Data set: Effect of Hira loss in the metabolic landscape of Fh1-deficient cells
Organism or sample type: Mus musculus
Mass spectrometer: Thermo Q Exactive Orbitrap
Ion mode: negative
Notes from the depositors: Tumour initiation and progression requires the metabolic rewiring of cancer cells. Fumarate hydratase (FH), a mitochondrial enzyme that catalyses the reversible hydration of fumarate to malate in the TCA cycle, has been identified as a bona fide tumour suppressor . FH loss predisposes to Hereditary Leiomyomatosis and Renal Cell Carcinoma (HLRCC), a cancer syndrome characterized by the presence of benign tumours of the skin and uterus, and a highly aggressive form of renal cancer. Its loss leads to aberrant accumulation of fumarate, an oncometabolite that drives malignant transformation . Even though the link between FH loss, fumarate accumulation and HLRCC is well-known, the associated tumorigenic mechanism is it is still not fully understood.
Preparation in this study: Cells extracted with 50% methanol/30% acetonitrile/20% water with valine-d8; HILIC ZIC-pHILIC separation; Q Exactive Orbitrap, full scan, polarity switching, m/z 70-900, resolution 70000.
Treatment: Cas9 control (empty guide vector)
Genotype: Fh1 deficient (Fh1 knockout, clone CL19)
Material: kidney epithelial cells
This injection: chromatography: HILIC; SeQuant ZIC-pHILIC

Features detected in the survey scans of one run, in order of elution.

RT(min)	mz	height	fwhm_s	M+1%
7.09	233.925	1.4e5	28	-
7.09	232.094	1.2e5	10	-
7.09	303.086	1.2e5	12	-
7.09	347.139	1.1e5	20	-
7.09	245.115	1.0e5	21	-
7.09	330.157	7.3e4	10	-
7.11	515.105	1.7e5	24	-
7.11	178.055	1.5e5	50	-
7.13	289.909	1.7e5	21	-
7.13	184.109	1.4e5	23	-
7.13	366.887	1.2e5	13	-
7.13	356.916	1.0e5	26	-
7.13	290.907	9.8e4	17	-
7.13	361.975	9.4e4	21	-
7.13	198.061	8.4e4	26	-
7.13	174.955	7.8e4	24	-
7.13	277.932	7.0e4	20	-
7.15	311.913	4.3e5	26	-
7.15	207.072	1.8e5	17	-
7.15	517.102	1.2e5	19	-
7.15	234.922	1.2e5	13	-
7.15	199.954	1.1e5	26	-
7.15	316.981	1.0e5	19	-
7.15	284.268	8.2e4	23	-
7.15	575.060	7.7e4	16	-
7.17	94.925	8.1e5	12	-
7.17	174.947	7.2e5	19	-
7.17	132.947	6.4e5	21	-
7.17	336.899	4.9e5	21	27
7.17	329.923	3.9e5	27	-
7.17	239.004	3.2e5	22	-
7.17	304.017	3.1e5	50	-
7.17	364.890	2.1e5	21	-
7.17	253.942	1.5e5	27	-
7.17	380.906	1.1e5	17	-
7.19	78.959	2.0e5	28	-
7.19	96.922	1.6e5	33	-
7.19	390.887	1.6e5	22	-
7.19	236.929	1.4e5	26	-
7.19	315.906	1.3e5	24	-
7.19	396.866	1.1e5	10	-
7.19	363.972	1.0e5	17	-
7.19	235.932	9.5e4	16	-
7.21	173.958	1.2e5	22	-
7.21	233.935	1.1e5	24	-
7.21	259.921	1.0e5	23	-
7.21	275.936	9.9e4	27	-
7.21	127.051	9.1e4	19	-
7.21	310.903	8.8e4	23	-
7.21	440.873	8.1e4	10	-
7.23	247.061	8.7e5	46	-
7.23	258.922	4.8e5	28	-
7.23	276.932	3.5e5	27	-
7.23	134.944	2.0e5	26	-
7.23	335.903	1.4e5	23	-
7.23	257.925	1.3e5	26	-
7.23	392.884	9.3e4	14	-
7.23	278.938	7.5e4	20	-
7.24	234.931	3.4e5	28	-
7.24	306.014	2.2e5	26	-
7.24	346.892	1.3e5	26	-
7.24	248.060	1.1e5	36	-
7.26	251.946	1.7e5	31	-
7.26	289.070	1.7e5	19	-
7.26	130.889	1.1e5	26	-
7.28	193.014	3.4e5	13	-
7.28	195.011	1.1e5	12	-
7.30	114.031	2.4e5	14	-
7.30	128.892	1.1e5	24	-
7.32	75.009	7.1e5	13	-
7.34	198.955	9.6e5	30	-
7.34	252.942	7.3e5	28	-
7.34	254.939	3.0e5	29	-
7.34	197.958	2.7e5	29	-
7.34	158.040	1.7e5	15	-
7.36	200.952	8.7e4	17	-
7.38	128.072	7.5e4	33	-
7.40	96.967	1.5e5	7	-
7.42	106.041	2.6e5	5	-
7.42	83.025	1.2e5	34	-
7.42	163.040	7.4e4	12	-
7.42	127.015	7.3e4	31	-
7.44	92.928	9.3e5	10	-
7.44	129.039	3.3e5	10	-
7.46	75.009	8.8e5	8	-
7.46	85.004	1.2e5	73	-
7.46	144.039	8.0e4	28	-
7.46	126.020	7.4e4	7	-
7.48	195.977	4.2e5	8	-
7.48	142.973	2.8e5	12	-
7.48	70.946	2.6e5	12	-
7.48	193.979	2.6e5	12	-
7.48	87.973	1.7e5	12	-
7.48	137.025	1.6e5	31	-
7.48	89.970	1.6e5	12	-
7.48	172.098	1.1e5	20	-
7.48	303.980	1.1e5	12	-
7.48	246.983	9.6e4	15	-
7.48	156.031	7.8e4	23	-
7.48	136.041	7.7e4	9	-
